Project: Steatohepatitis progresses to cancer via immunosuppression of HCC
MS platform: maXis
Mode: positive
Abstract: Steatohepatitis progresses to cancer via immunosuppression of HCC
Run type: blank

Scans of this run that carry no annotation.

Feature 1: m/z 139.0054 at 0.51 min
High (above 30% of base peak) | 139.0053
Mid (5-30%) | 98.9714; 121.0030; 127.0111; 134.9980
Low (below 5%) | 127.0347

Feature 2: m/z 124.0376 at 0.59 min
High (above 30% of base peak) | 124.0386
Mid (5-30%) | 80.0481; 97.0048; 104.0309
Low (below 5%) | 84.9589

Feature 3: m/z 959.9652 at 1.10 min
High (above 30% of base peak) | 959.9621
Mid (5-30%) | 175.0297; 290.9110; 336.0598; 336.1785; 337.9476; 358.0956; 495.0622; 509.5558; 652.4341; 664.8691; 675.7036; 680.6038; 863.2061

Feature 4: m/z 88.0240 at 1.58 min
High (above 30% of base peak) | 78.0010; 82.9974

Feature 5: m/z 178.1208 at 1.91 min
High (above 30% of base peak) | 119.0469; 178.1246
Mid (5-30%) | 110.0603; 131.0027; 137.0210; 149.0110; 169.0360

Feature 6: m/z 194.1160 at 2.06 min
High (above 30% of base peak) | 194.1147
Mid (5-30%) | 83.9318; 107.0497; 112.0947; 135.0453; 149.0185; 154.9627; 164.9826; 177.0002
Low (below 5%) | 148.9893

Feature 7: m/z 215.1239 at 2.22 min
High (above 30% of base peak) | 215.1223
Mid (5-30%) | 90.9487; 151.9337; 190.9785; 195.9164; 204.0526; 209.9872
Low (below 5%) | 118.9984

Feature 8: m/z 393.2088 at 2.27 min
High (above 30% of base peak) | 393.2078
Mid (5-30%) | 103.8740; 115.0400; 243.9811; 261.0829; 283.0150; 293.0487; 309.1655; 312.9709; 328.1512; 329.1748; 334.0219; 344.0976; 371.2059

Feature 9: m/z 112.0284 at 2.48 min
High (above 30% of base peak) | 112.0263
Mid (5-30%) | 84.0191; 93.0202; 98.9954; 99.9504; 106.0131; 107.0112; 109.0363

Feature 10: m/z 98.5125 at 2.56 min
High (above 30% of base peak) | 87.0041; 96.0086
Mid (5-30%) | 84.8784; 85.0914; 89.0165; 90.9474
Low (below 5%) | 85.0466

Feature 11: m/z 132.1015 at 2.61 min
High (above 30% of base peak) | 86.0959; 132.0995
Mid (5-30%) | 113.9611

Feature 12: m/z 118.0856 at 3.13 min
High (above 30% of base peak) | 118.0860
Low (below 5%) | 117.0236

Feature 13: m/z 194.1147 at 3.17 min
High (above 30% of base peak) | 135.0470; 194.1163
Mid (5-30%) | 99.9840; 107.0521; 130.9947; 133.0852; 148.0293; 148.0563; 149.0116; 154.9651; 164.9790; 166.0134; 167.0219; 170.9763

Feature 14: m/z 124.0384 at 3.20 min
High (above 30% of base peak) | 124.0371
Low (below 5%) | 100.9411; 107.0609; 113.9616

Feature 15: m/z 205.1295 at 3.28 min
High (above 30% of base peak) | 205.1277
Mid (5-30%) | 89.0138; 150.0980; 155.0257; 178.1118
Low (below 5%) | 198.9955

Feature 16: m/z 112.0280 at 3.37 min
High (above 30% of base peak) | 93.0212; 112.0291
Mid (5-30%) | 79.0073; 84.0170; 90.9493; 97.0103; 99.0219; 109.0266
Low (below 5%) | 79.0418

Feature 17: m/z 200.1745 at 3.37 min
High (above 30% of base peak) | 156.1367; 183.1494; 184.1505
Mid (5-30%) | 124.0460; 130.9767; 158.1497; 161.1344; 166.0847; 169.0067; 176.0114; 176.9737; 178.9761; 185.0450; 191.0720

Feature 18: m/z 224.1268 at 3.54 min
High (above 30% of base peak) | 224.1263
Mid (5-30%) | 113.9944; 117.9850; 122.9130; 141.9586; 143.0255; 164.9823; 182.9840; 188.0093; 188.9576; 195.0885; 198.1319; 205.1005; 221.1021

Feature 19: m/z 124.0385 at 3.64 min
High (above 30% of base peak) | 124.0388
Mid (5-30%) | 123.0560; 124.0852

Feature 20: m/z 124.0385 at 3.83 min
High (above 30% of base peak) | 124.0378
Low (below 5%) | 113.9635

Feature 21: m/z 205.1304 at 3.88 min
High (above 30% of base peak) | 205.1283
Mid (5-30%) | 121.0282; 125.9841; 127.0979; 144.0434; 147.0828; 161.0610; 178.1174; 182.9785; 188.0537; 195.0532; 196.1314
Low (below 5%) | 202.9940

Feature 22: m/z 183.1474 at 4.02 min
High (above 30% of base peak) | 156.1379; 159.9670; 183.1467
Mid (5-30%) | 97.9707; 98.9709; 113.9651; 115.9789; 126.0329; 141.9595; 155.9739; 156.0150; 160.9783; 167.1085; 177.9815

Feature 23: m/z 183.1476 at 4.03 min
High (above 30% of base peak) | 156.1365; 159.9714; 183.1460
Mid (5-30%) | 97.9744; 131.0239; 138.9911; 141.9587; 142.9639; 149.0028; 152.9824; 160.9880; 164.1135; 172.9513; 177.9825

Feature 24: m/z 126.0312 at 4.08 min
High (above 30% of base peak) | 84.9601
Mid (5-30%) | 84.0459; 102.9744; 106.9934; 114.0163

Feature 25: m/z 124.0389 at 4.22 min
High (above 30% of base peak) | 124.0394
Low (below 5%) | 84.9586

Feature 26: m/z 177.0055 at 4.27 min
High (above 30% of base peak) | 149.0142; 154.9984; 177.0043
Mid (5-30%) | 119.0452; 120.0518; 125.0151; 131.0004; 132.0011; 158.9308; 159.0794; 167.0228

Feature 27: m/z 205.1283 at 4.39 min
High (above 30% of base peak) | 205.1275
Mid (5-30%) | 137.0909; 144.9851; 149.0166; 149.9861; 165.1095; 169.0597; 178.1113; 181.0129; 181.9872; 192.9998; 194.9390
Low (below 5%) | 141.0461

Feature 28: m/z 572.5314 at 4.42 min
High (above 30% of base peak) | 526.5053; 527.0022
Mid (5-30%) | 136.0773; 226.9451; 301.9235; 312.0715; 359.2281; 359.9735; 395.9853; 442.4858; 445.8961; 528.1994; 535.5120; 551.7510

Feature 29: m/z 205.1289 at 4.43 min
High (above 30% of base peak) | 205.1292
Mid (5-30%) | 95.0869; 121.1006; 148.0087; 149.0093; 178.1008; 180.0501; 185.2150; 186.9926; 193.1148

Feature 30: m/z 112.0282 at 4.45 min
High (above 30% of base peak) | 99.0191; 112.0278
Mid (5-30%) | 84.0139; 88.0083; 93.0246; 98.0212; 108.9582
